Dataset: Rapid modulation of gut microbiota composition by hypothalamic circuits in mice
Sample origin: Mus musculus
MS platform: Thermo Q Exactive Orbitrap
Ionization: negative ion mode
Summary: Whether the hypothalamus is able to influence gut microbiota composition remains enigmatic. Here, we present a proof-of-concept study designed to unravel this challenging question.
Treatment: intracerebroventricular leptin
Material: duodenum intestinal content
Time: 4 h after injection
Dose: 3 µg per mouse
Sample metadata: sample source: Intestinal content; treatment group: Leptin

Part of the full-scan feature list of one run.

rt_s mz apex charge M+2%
455 137.026 6.6e4 - -
455 239.078 6.1e4 - -
455 156.006 6.0e4 - -
455 375.276 5.3e4 - -
455 122.977 5.1e4 - -
455 311.168 4.2e4 - -
455 129.032 3.8e4 - -
455 69.009 3.5e4 - -
458 305.013 5.3e5 1 -
458 71.014 5.1e5 - -
458 135.972 4.8e5 - -
458 360.196 3.7e5 - -
458 320.960 3.2e5 - -
458 135.020 2.1e5 - -
458 337.041 1.9e5 - -
458 183.005 1.1e5 - -
458 121.031 1.1e5 - -
458 263.041 1.0e5 - -
458 326.045 1.0e5 - -
458 137.037 9.8e4 - -
458 250.003 8.5e4 - -
458 113.001 8.1e4 - -
458 138.032 8.0e4 - -
458 124.016 6.6e4 - -
458 125.037 6.4e4 - -
458 122.026 5.8e4 - -
458 63.505 5.1e4 - -
458 178.052 4.9e4 - -
458 85.005 4.7e4 - -
458 338.055 4.2e4 - -
458 249.062 3.5e4 - -
458 107.995 3.4e4 - -
458 132.974 3.1e4 - -
461 80.975 8.2e5 - -
461 68.996 7.5e5 - -
461 86.000 6.8e5 - -
461 136.864 4.6e5 - -
461 208.986 3.9e5 - -
461 413.277 3.6e5 - -
461 90.981 2.7e5 - -
461 91.028 2.6e5 - -
461 83.026 1.9e5 - -
461 498.289 1.8e5 - -
461 279.233 1.5e5 - -
461 103.005 1.1e5 - -
461 144.993 1.0e5 - -
461 202.109 9.2e4 - -
461 140.037 7.4e4 - -
461 126.021 7.1e4 - -
461 322.957 6.6e4 - -
461 153.032 6.3e4 - -
461 161.010 6.3e4 - -
461 499.252 5.9e4 - -
461 154.016 5.9e4 - -
461 155.875 5.4e4 - -
461 182.047 4.9e4 - -
464 281.051 6.0e5 - -
464 75.009 3.1e5 - -
464 192.035 2.1e5 - -
464 72.993 8.8e4 - -
464 211.029 6.1e4 - -
468 302.968 8.1e5 - -
468 367.052 7.5e5 - -
468 87.009 7.1e5 - -
468 321.047 6.7e5 1 -
468 174.018 6.6e5 - -
468 66.010 3.0e5 - -
468 90.981 2.7e5 - -
468 276.036 2.4e5 - -
468 182.998 2.4e5 - -
468 338.926 2.2e5 - -
468 336.929 2.1e5 - -
468 113.026 1.9e5 - -
468 220.018 1.7e5 - -
468 127.005 1.3e5 - -
468 253.031 1.0e5 - -
468 349.041 7.9e4 - -
468 256.949 7.7e4 - -
468 327.233 7.5e4 - -
468 355.010 7.1e4 - -
468 279.036 5.7e4 - -
468 90.989 5.6e4 - -
468 90.986 5.2e4 - -
471 571.289 7.4e5 - -
471 243.062 6.9e5 - -
471 71.014 6.4e5 - -
471 304.965 4.3e5 - -
471 184.959 4.0e5 - -
471 119.036 3.9e5 - -
471 175.089 3.5e5 - -
471 73.030 2.0e5 - -
471 467.300 1.5e5 - -
471 175.046 1.4e5 - -
471 172.099 1.2e5 - -
471 138.861 1.0e5 - -
471 160.063 1.0e5 - -
471 453.303 7.7e4 - -
471 91.991 6.1e4 - -
471 150.036 6.0e4 - -
471 112.025 4.5e4 - -
474 433.246 1.6e5 - -
474 205.036 9.0e4 - -
474 100.005 7.5e4 - -
474 109.042 7.3e4 - -
474 139.005 6.9e4 - -
474 723.984 5.8e4 - -
477 283.078 5.7e5 - -
477 399.262 3.5e5 1 -
477 190.929 3.3e5 - -
477 215.034 3.3e5 - -
477 169.052 2.7e5 - -
477 210.984 2.6e5 - -
477 245.984 2.2e5 - -
477 80.965 1.9e5 - -
477 273.020 1.6e5 - -
477 226.013 9.8e4 - -
477 91.014 9.6e4 - -
477 248.078 8.3e4 - -
477 88.005 6.8e4 - -
477 177.042 6.8e4 - -
477 178.052 3.7e4 - -
480 220.083 3.5e5 - -
480 326.209 2.6e5 - -
480 146.940 1.3e5 - -
480 133.021 1.1e5 - -
480 443.288 8.6e4 - -
480 431.232 6.1e4 - -
480 159.031 5.3e4 - -
480 325.239 4.3e4 - -
480 156.068 3.9e4 - -
480 400.279 3.6e4 - -
480 148.025 3.3e4 - -
484 852.579 5.8e5 1 -
484 126.989 5.2e5 - -
487 411.261 2.1e5 - -
487 150.024 2.0e5 - -
490 348.193 2.5e5 - -
490 824.546 1.2e5 - -
490 255.072 7.8e4 - -
490 611.380 4.5e4 - -
494 385.246 7.1e5 1 -
494 524.299 6.6e5 1 -
494 261.124 4.1e5 1 -
494 456.283 1.2e5 - -
494 256.094 1.2e5 - -
494 143.036 4.8e4 - -
494 417.218 4.7e4 - -
497 397.246 8.0e5 1 -
497 91.001 6.7e5 - -
497 179.057 6.0e5 1 -
497 225.062 5.7e5 1 -
497 358.198 4.2e5 - -
497 441.272 2.9e5 - -
497 514.324 2.5e5 - -
497 346.199 8.4e4 - -
497 475.221 4.6e4 - -
497 816.576 4.2e4 - -
497 792.534 3.6e4 - -
500 332.165 5.8e5 1 -
500 372.214 5.7e5 - -
500 429.272 1.4e5 1 -
500 470.298 7.2e4 1 -
504 213.125 6.9e5 - -
504 334.177 4.7e5 - -
504 293.151 3.9e5 - -
504 542.319 5.4e4 - -
504 502.268 5.3e4 - -
504 92.011 5.1e4 - -
504 423.275 4.0e4 - -
507 183.993 8.2e5 - -
507 135.046 5.9e5 - -
507 248.114 5.7e5 - -
507 180.017 5.4e5 - -
507 217.018 4.8e5 - -
507 144.104 4.2e5 - -
507 188.094 3.9e5 - -
507 331.207 2.9e5 - -
507 778.563 2.3e5 1 -
507 91.027 2.2e5 - -
507 528.282 1.5e5 - -
507 348.178 1.4e5 - -
507 324.193 1.0e5 - -
507 296.607 8.3e4 - -
507 406.198 6.6e4 - -
507 91.019 6.6e4 - -
507 183.001 5.8e4 - -
507 268.083 5.1e4 - -
507 295.228 2.8e4 - -
510 492.313 7.6e5 - -
510 184.075 7.2e5 1 31
510 132.993 4.3e5 - -
510 247.112 3.3e5 - -
510 412.220 2.6e5 - -
510 427.256 2.2e5 1 -
510 567.352 9.0e4 - -
510 90.990 7.3e4 - -
510 140.011 6.6e4 - -
510 497.076 5.9e4 - -
510 334.162 3.6e4 - -
510 423.261 3.5e4 - -
510 158.058 3.4e4 - -
510 288.121 2.5e4 - -
513 238.130 5.4e5 - -
513 357.215 4.7e5 1 -
513 137.106 4.0e5 - -
513 211.094 2.6e5 - -
513 166.995 2.0e5 - -
513 176.094 1.4e5 - -
513 276.017 1.3e5 - -
516 119.036 7.6e5 - -
516 209.067 5.5e5 - -
516 140.987 4.9e5 - -
516 237.026 4.4e5 - -
516 101.025 3.6e5 - -
516 383.230 3.6e5 1 -
516 592.226 3.3e5 - -
516 99.010 3.3e5 - -
516 120.014 2.7e5 - -
516 255.072 2.1e5 - -
516 182.983 2.1e5 - -
516 112.053 1.8e5 - -
516 111.010 1.6e5 - -
516 327.094 1.6e5 - -
516 182.998 1.4e5 - -
516 557.331 1.3e5 - -
516 527.318 1.3e5 - -
516 403.202 1.2e5 - -
516 273.020 1.2e5 - -
516 454.267 1.2e5 - -
516 228.983 9.7e4 - -
516 85.030 8.5e4 - -
516 239.078 8.3e4 - -
516 134.001 6.7e4 - -
516 128.961 6.3e4 - -
516 90.986 6.0e4 - -
516 137.037 5.7e4 - -
516 138.032 5.0e4 - -
516 172.959 3.1e4 - -
520 68.996 5.2e5 - -
520 227.141 4.5e5 - -
520 318.149 4.5e5 1 -
520 468.283 3.7e5 1 -
520 294.601 3.5e5 - -
520 482.298 3.1e5 - -
520 442.267 3.0e5 - -
520 155.000 2.6e5 - -
520 415.256 2.5e5 - -
520 391.199 2.2e5 - -
520 320.162 1.6e5 - -
520 486.293 1.4e5 - -
520 362.175 1.3e5 - -
520 229.006 1.2e5 - -
520 435.225 9.9e4 - -
520 146.940 9.0e4 - -
520 571.347 8.9e4 - -
520 376.155 8.8e4 - -
520 178.978 8.2e4 - -
520 433.212 7.2e4 - -
520 528.237 6.9e4 - -
520 544.335 5.9e4 - -
520 121.006 5.5e4 - -
520 159.067 5.4e4 - -
520 139.005 5.0e4 - -
520 137.026 4.9e4 - -
520 122.026 4.8e4 - -
520 82.947 4.4e4 - -
520 543.313 4.4e4 - -
520 330.150 3.9e4 - -
520 94.973 3.9e4 - -
520 125.026 3.4e4 - -
520 125.001 3.4e4 - -
523 288.619 7.9e5 2 -
523 368.177 3.6e5 - -
523 135.033 3.6e5 - -
523 239.098 2.7e5 - -
523 443.251 2.6e5 - -
523 513.304 2.3e5 - -
523 405.215 2.0e5 - -
523 390.170 1.7e5 - -
523 298.177 1.4e5 - -
523 496.273 1.4e5 - -
523 80.966 1.2e5 - -
526 343.199 6.4e5 - -
526 124.016 1.9e5 - -
529 233.097 5.4e5 - -
529 68.996 4.1e5 - -
529 204.995 3.3e5 - -
529 440.251 2.3e5 - -
529 91.017 7.6e4 - -
533 393.191 5.6e5 1 27
533 358.199 5.4e5 1 -
533 429.236 3.4e5 - -
533 389.186 2.7e5 - -
533 340.111 2.6e5 - -
533 498.293 2.6e5 - -
533 174.047 2.4e5 - -
533 304.134 2.3e5 - -
533 508.254 2.1e5 - -
533 413.240 1.8e5 - -
533 244.119 1.6e5 - -
533 83.026 1.5e5 - -
533 469.189 8.5e4 - -
533 82.954 6.3e4 - -
536 423.201 6.4e5 1 37
536 387.225 5.0e5 1 -
536 266.088 4.0e5 - -
536 181.073 3.5e5 - -
536 194.014 3.4e5 - -
536 425.163 3.4e5 - -
536 228.000 3.1e5 - -
536 211.002 2.5e5 - -
536 472.277 2.0e5 - -
536 245.007 1.9e5 - -
536 176.044 1.6e5 - -
536 473.261 1.5e5 - -
536 133.010 1.4e5 - -
536 387.171 1.3e5 - -
536 230.007 1.1e5 - -
536 427.160 1.0e5 - -
536 212.999 9.5e4 - -
536 205.036 6.9e4 - -
536 160.063 5.9e4 - -
536 113.001 5.9e4 - -
536 544.298 5.6e4 - -
536 204.031 5.3e4 - -
539 269.109 3.3e5 - -
539 295.609 2.0e5 - -
539 330.167 1.5e5 - -
539 558.297 1.2e5 - -
539 91.011 1.1e5 - -
539 290.099 6.7e4 - -
542 467.228 4.5e5 - -
542 544.316 3.0e5 - -
542 469.225 1.4e5 - -
542 394.175 1.4e5 - -
542 421.210 1.1e5 - -
542 657.326 9.6e4 - -
542 144.993 6.4e4 - -
542 141.925 5.8e4 - -
542 192.068 4.6e4 - -
546 348.160 7.9e5 - -
546 384.137 7.7e5 - -
546 538.314 4.6e5 - -
546 431.251 4.3e5 - -
546 514.285 4.2e5 1 -
546 458.262 3.6e5 - -
546 428.252 2.3e5 - -
546 494.238 2.2e5 - -
546 464.228 1.3e5 1 -
546 197.023 1.1e5 - -
546 125.026 3.4e4 - -
549 220.963 8.1e5 - -
549 145.015 6.9e5 - -
549 192.035 6.7e5 - -
549 190.035 5.7e5 - -
549 301.096 5.3e5 - -
549 154.059 5.2e5 - -
549 338.149 4.9e5 - -
549 302.172 4.7e5 - -
549 217.120 4.5e5 - -
549 228.011 4.2e5 - -
549 379.176 3.9e5 - -
549 484.278 3.3e5 - -
549 288.975 3.1e5 - -
549 208.986 2.9e5 - -
549 134.896 2.7e5 - -
549 407.207 2.3e5 - -
549 132.956 2.0e5 - -
549 340.146 1.8e5 - -
549 381.215 1.7e5 - -
549 356.158 1.7e5 - -
549 200.956 1.7e5 - -
549 328.188 1.6e5 - -
549 411.148 1.4e5 - -
549 350.109 1.3e5 - -
549 162.833 1.2e5 - -
549 197.013 9.8e4 - -
549 455.173 9.0e4 - -
549 218.104 7.8e4 - -
549 136.893 7.0e4 - -
549 202.953 6.6e4 - -
549 356.183 5.9e4 - -
552 275.054 6.1e5 - -
552 199.971 3.8e5 - -
552 80.973 3.5e5 - -
552 500.272 3.4e5 - -
552 209.935 3.2e5 - -
552 365.160 2.5e5 - -
552 277.051 2.4e5 - -
552 284.161 2.3e5 - -
552 153.870 2.3e5 - -
552 597.325 1.8e5 - -
552 536.250 1.4e5 - -
552 320.139 1.3e5 - -
552 84.977 1.2e5 - -
552 159.846 8.4e4 - -
552 389.247 6.8e4 - -
552 501.212 5.0e4 - -
555 123.951 8.0e5 - -
555 248.979 6.6e5 - -
